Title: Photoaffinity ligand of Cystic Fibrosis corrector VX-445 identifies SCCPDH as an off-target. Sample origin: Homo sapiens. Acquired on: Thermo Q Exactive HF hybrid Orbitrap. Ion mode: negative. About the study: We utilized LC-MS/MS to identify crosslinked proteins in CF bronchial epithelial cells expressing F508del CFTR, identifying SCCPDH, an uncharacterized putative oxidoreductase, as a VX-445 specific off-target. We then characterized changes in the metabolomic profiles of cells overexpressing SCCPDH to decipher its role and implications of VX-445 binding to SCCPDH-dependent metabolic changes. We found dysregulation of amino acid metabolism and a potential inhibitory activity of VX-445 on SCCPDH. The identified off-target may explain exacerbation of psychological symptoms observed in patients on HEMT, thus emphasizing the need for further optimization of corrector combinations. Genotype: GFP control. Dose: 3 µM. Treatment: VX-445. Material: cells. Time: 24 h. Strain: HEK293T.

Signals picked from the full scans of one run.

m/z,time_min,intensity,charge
174.956,10.25,2.5e5,-
174.955,10.27,2.5e5,-
96.970,10.29,7.6e5,-
613.141,10.29,2.5e5,1
158.978,10.29,3.0e5,-
158.978,10.32,2.4e6,-
160.975,10.33,4.4e5,-
174.955,10.35,2.8e5,-
114.988,10.36,4.8e5,-
96.960,10.36,9.5e5,-
158.978,10.37,7.8e6,1
96.960,10.38,3.1e6,-
164.934,10.38,3.0e5,1
130.983,10.38,8.1e5,1
272.959,10.39,1.5e6,1
159.979,10.39,1.1e6,1
606.075,10.40,5.0e6,1
674.050,10.40,5.4e5,-
158.978,10.40,8.8e6,1
96.960,10.40,4.2e6,-
130.983,10.40,8.1e5,1
114.988,10.40,7.4e5,1
164.934,10.41,5.2e5,1
89.024,10.41,2.6e5,-
96.960,10.41,4.6e6,1
96.960,10.42,4.4e6,1
174.955,10.43,2.4e5,-
96.960,10.43,4.3e6,-
159.979,10.44,7.7e5,-
96.969,10.45,6.1e5,-
96.960,10.45,3.3e6,-
96.969,10.49,5.6e5,-
96.969,10.52,5.8e5,-
96.960,10.54,4.2e5,-
174.956,10.55,2.4e5,-
158.978,10.57,7.0e5,-
96.970,10.60,6.3e5,-
174.956,10.60,2.8e5,-
174.955,10.62,3.0e5,-
96.970,10.63,6.3e5,-
174.956,10.64,3.1e5,-
174.955,10.66,3.2e5,-
96.970,10.67,6.4e5,-
174.956,10.69,3.3e5,-
96.969,10.69,6.5e5,-
96.969,10.72,6.3e5,-
96.969,10.74,6.5e5,-
565.048,10.74,1.4e6,1
174.955,10.75,3.6e5,-
96.969,10.76,6.3e5,-
96.969,10.79,6.3e5,-
96.970,10.80,6.1e5,-
174.955,10.82,3.8e5,-
96.969,10.84,6.4e5,-
96.969,10.87,6.2e5,-
426.022,10.96,4.0e5,1
191.019,10.96,3.0e5,1
611.145,10.96,1.1e6,1
96.969,10.96,6.4e5,-
89.024,10.96,2.4e5,-
174.955,11.00,5.6e5,-
174.955,11.04,6.5e5,-
96.969,11.06,5.6e5,-
174.955,11.09,2.6e6,1
146.960,11.10,3.2e5,-
146.960,11.13,4.2e5,-
174.955,11.14,4.3e6,1
304.914,11.14,3.0e5,1
96.970,11.22,5.2e5,-
174.955,11.24,2.5e6,-
96.970,11.26,5.1e5,-
96.970,11.32,5.2e5,-
96.970,11.36,5.3e5,-
604.071,11.38,2.4e5,1
96.969,11.39,5.2e5,-
579.028,11.40,3.8e5,1
96.970,11.44,5.0e5,-
174.956,11.46,1.3e6,-
96.970,11.46,5.3e5,-
96.970,11.52,5.2e5,-
96.970,11.55,4.9e5,-
96.970,11.67,5.0e5,-
96.970,11.76,5.0e5,-
96.970,11.81,5.0e5,-
174.956,11.84,7.6e5,-
96.970,11.87,4.8e5,-
96.969,11.88,4.9e5,-
96.969,11.89,5.0e5,-
174.955,11.90,6.9e5,-
174.956,11.99,6.5e5,-
174.956,12.05,6.1e5,-
96.970,12.05,4.9e5,-
96.970,12.08,4.9e5,-
96.969,12.09,4.7e5,-
96.970,12.11,4.3e5,-
174.955,12.16,5.4e5,-
96.969,12.17,4.8e5,-
174.956,12.22,5.3e5,-
96.970,12.25,4.9e5,-
174.955,12.26,5.2e5,-
96.970,12.33,4.8e5,-
96.970,12.38,4.6e5,-
96.969,12.43,4.4e5,-
96.969,12.48,4.6e5,-
174.956,12.48,4.3e5,-
96.970,12.50,4.5e5,-
174.955,12.53,4.3e5,-
174.955,12.56,4.3e5,-
96.969,12.56,4.5e5,-
174.955,12.58,4.1e5,-
174.955,12.59,4.0e5,-
174.955,12.61,4.1e5,-
96.969,12.62,4.5e5,-
174.955,12.64,4.1e5,-
96.969,12.68,4.5e5,-
174.955,12.72,4.0e5,-
96.970,12.74,4.5e5,-
96.969,12.81,4.3e5,-
174.955,12.82,3.9e5,-
174.955,12.84,3.8e5,-
96.969,12.87,4.1e5,-
96.969,12.88,4.2e5,-
174.955,12.88,3.8e5,-
96.970,12.91,4.2e5,-
96.970,12.93,4.3e5,-
96.970,12.97,4.4e5,-
174.955,12.99,3.6e5,-
174.955,13.05,3.6e5,-
96.969,13.07,4.0e5,-
96.969,13.10,4.2e5,-
96.969,13.23,4.2e5,-
96.969,13.27,4.1e5,-
174.955,13.27,3.5e5,-
174.955,13.37,3.3e5,-
96.969,13.39,4.1e5,-
174.955,13.41,3.2e5,-
96.969,13.42,3.8e5,-
174.955,13.45,3.2e5,-
174.955,13.50,3.2e5,-
96.970,13.52,3.7e5,-
174.955,13.54,3.2e5,-
96.970,13.55,4.1e5,-
174.955,13.58,3.2e5,-
174.955,13.60,3.1e5,-
174.955,13.62,3.0e5,-
96.970,13.67,3.9e5,-
96.970,13.71,3.8e5,-
96.970,13.74,4.1e5,-
96.969,13.83,3.7e5,-
96.970,13.87,4.0e5,-
174.955,13.91,3.0e5,-
174.956,13.94,2.9e5,-
96.970,13.94,3.8e5,-
174.955,13.95,3.0e5,-
174.956,14.01,3.0e5,-
96.969,14.07,3.9e5,-
174.956,14.09,3.0e5,-
174.955,14.14,3.1e5,-
174.956,14.18,2.9e5,-
96.969,14.20,3.6e5,-
174.956,14.23,2.9e5,-
96.970,14.25,3.8e5,-
174.955,14.28,2.9e5,-
174.955,14.38,2.8e5,-
96.969,14.42,3.6e5,-
174.955,14.44,2.8e5,-
174.955,14.46,2.8e5,-
96.969,14.47,3.6e5,-
96.969,14.55,3.6e5,-
174.955,14.62,2.7e5,-
174.955,14.66,2.7e5,-
96.969,14.70,3.6e5,-
96.969,14.73,3.4e5,-
174.956,14.79,2.5e5,-
96.970,14.84,3.3e5,-
96.970,14.85,3.4e5,-
174.955,14.86,2.5e5,-
96.970,14.91,3.3e5,-
96.969,14.95,3.3e5,-
96.969,14.98,3.4e5,-
174.955,14.98,2.5e5,-
174.955,15.04,2.5e5,-
96.970,15.06,3.3e5,-
96.970,15.08,3.1e5,-
96.970,15.12,3.2e5,-
96.970,15.14,3.3e5,-
174.955,15.15,2.4e5,-
96.970,15.19,3.2e5,-
174.956,15.21,2.4e5,-
174.956,15.23,2.4e5,-
96.970,15.23,3.3e5,-
174.955,15.28,2.3e5,-
96.969,15.31,3.1e5,-
106.041,15.34,4.2e5,1
96.969,15.35,3.1e5,-
96.969,15.39,3.2e5,-
174.956,15.41,2.4e5,-
96.970,15.45,3.1e5,-
96.970,15.51,3.1e5,-
96.970,15.52,3.1e5,-
